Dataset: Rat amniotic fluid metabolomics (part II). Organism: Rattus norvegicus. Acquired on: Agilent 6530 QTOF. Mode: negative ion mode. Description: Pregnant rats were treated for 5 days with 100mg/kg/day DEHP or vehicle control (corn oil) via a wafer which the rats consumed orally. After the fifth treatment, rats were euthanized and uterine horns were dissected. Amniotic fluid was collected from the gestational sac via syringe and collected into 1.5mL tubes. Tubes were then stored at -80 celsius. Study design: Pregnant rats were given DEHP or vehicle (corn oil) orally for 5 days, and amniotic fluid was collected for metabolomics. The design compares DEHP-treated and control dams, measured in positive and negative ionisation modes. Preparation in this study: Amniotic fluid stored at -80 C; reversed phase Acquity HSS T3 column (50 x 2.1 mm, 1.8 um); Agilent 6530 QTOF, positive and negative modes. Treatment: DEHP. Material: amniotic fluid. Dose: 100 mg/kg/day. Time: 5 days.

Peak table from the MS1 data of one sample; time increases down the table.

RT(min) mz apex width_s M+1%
1.18 399.007 2.0e3 4 -
1.18 342.046 1.7e3 5 -
1.18 258.077 1.4e3 3 -
1.18 165.036 1.3e3 4 -
1.18 307.940 1.3e3 8 -
1.18 347.050 1.2e3 3 -
1.18 393.068 1.2e3 9 -
1.18 391.058 1.1e3 3 -
1.18 482.110 1.1e3 4 -
1.18 302.030 1.0e3 4 -
1.19 389.050 2.3e3 5 26
1.19 218.061 1.6e3 2 -
1.19 399.078 1.5e3 6 -
1.19 133.049 1.4e3 7 -
1.21 187.000 1.1e3 6 -
1.22 174.961 2.9e3 7 -
1.22 88.040 2.1e3 4 -
1.22 293.070 2.0e3 4 -
1.22 159.029 1.6e3 10 -
1.22 367.994 1.1e3 4 -
1.22 295.062 9.6e2 4 -
1.23 145.060 2.2e3 8 -
1.23 374.113 1.7e3 7 -
1.23 198.037 1.2e3 5 -
1.23 310.967 9.5e2 4 -
1.25 350.106 1.9e3 5 -
1.25 412.029 1.3e3 6 -
1.25 354.060 1.2e3 5 -
1.25 395.095 9.9e2 6 -
1.25 404.130 3.4e3 4 -
1.25 155.013 3.2e3 9 -
1.25 360.066 1.7e3 15 -
1.25 297.981 1.3e3 7 -
1.26 316.041 2.8e3 9 -
1.26 379.960 2.0e3 7 19
1.26 263.042 1.7e3 2 -
1.26 361.987 1.5e3 5 -
1.26 321.997 1.5e3 5 -
1.26 419.968 1.4e3 8 34
1.26 457.916 9.4e2 6 -
1.27 292.079 5.1e3 20 -
1.27 306.011 2.0e3 12 -
1.27 295.984 1.9e3 9 -
1.27 359.971 1.4e3 7 -
1.28 240.059 4.3e3 5 -
1.28 405.107 2.8e3 7 -
1.28 357.975 2.6e3 9 -
1.28 310.024 2.0e3 9 -
1.28 606.074 1.5e3 30 -
1.28 350.037 1.5e3 10 -
1.28 497.057 1.4e3 4 -
1.28 722.092 1.2e3 5 -
1.28 209.024 1.1e3 4 -
1.28 242.061 9.9e2 8 -
1.28 205.087 9.6e2 5 -
1.29 503.070 3.9e3 5 -
1.29 586.177 3.9e3 4 33
1.29 218.041 3.3e3 6 -
1.29 276.061 2.7e3 8 -
1.29 519.044 2.2e3 5 -
1.29 525.053 2.2e3 5 37
1.29 443.079 2.1e3 6 22
1.29 445.093 1.7e3 5 -
1.29 435.069 1.4e3 3 -
1.29 399.094 1.4e3 4 -
1.29 644.136 1.3e3 5 -
1.29 638.119 1.3e3 5 38
1.29 495.131 1.3e3 7 38
1.29 499.042 1.0e3 5 48
1.29 441.952 9.9e2 11 -
1.30 236.968 5.0e3 4 -
1.30 342.056 4.0e3 4 -
1.30 379.098 2.7e3 8 28
1.30 306.093 2.4e3 4 -
1.30 580.161 1.7e3 5 -
1.30 504.068 1.7e3 3 -
1.30 176.976 1.7e3 6 -
1.30 99.008 1.6e3 4 -
1.30 448.154 1.5e3 4 -
1.30 174.976 5.1e3 2 -
1.30 257.028 2.8e3 2 -
1.30 229.032 2.3e3 4 -
1.30 451.106 1.4e3 5 -
1.30 378.024 1.2e3 4 -
1.30 545.116 9.7e2 4 -
1.31 281.184 1.7e3 8 -
1.31 359.977 1.0e3 5 -
1.33 116.928 9.9e2 11 -
1.34 216.909 3.8e3 36 -
1.34 357.054 2.5e3 5 -
1.34 311.048 2.1e3 4 -
1.34 347.109 2.0e3 8 29
1.34 248.976 9.3e2 6 -
1.35 111.018 1.3e3 25 -
1.35 190.053 4.2e3 4 -
1.35 391.136 3.1e3 3 -
1.35 156.915 1.9e3 25 -
1.35 148.980 1.5e3 7 -
1.35 205.030 1.2e3 6 -
1.35 218.991 1.0e3 4 -
